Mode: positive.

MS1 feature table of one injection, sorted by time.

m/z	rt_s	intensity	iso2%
113.964	690	5.0e1	-
1057.617	690	1.2e1	-
153.969	690	9.1e0	-
632.207	690	8.5e1	-
335.272	690	2.9e1	-
169.982	690	8.1e0	-
500.293	691	5.4e1	-
521.561	691	1.3e1	-
561.281	691	1.0e2	-
240.103	691	1.7e1	-
1078.531	691	1.1e1	-
567.200	691	5.1e0	-
634.205	692	4.1e1	-
998.673	692	8.1e0	-
128.954	692	3.9e1	-
101.065	692	1.3e1	-
101.011	692	9.1e0	-
638.194	693	2.6e1	-
545.793	693	2.0e1	-
1036.597	693	1.1e1	-
100.013	693	1.2e1	-
1039.682	693	7.1e0	-
534.205	694	1.6e1	-
533.365	694	4.4e1	-
154.998	694	2.4e1	-
413.222	694	1.2e1	-
261.226	695	1.1e2	-
568.248	695	5.8e1	-
172.966	695	6.1e0	-
511.256	695	4.8e1	-
128.958	695	3.1e1	-
542.322	696	7.7e1	-
313.016	696	6.7e0	-
186.953	696	2.0e1	-
115.967	697	3.2e1	-
569.244	697	4.4e1	-
553.293	697	1.8e1	-
472.209	697	1.2e1	-
566.689	697	5.1e0	-
111.522	698	3.8e1	-
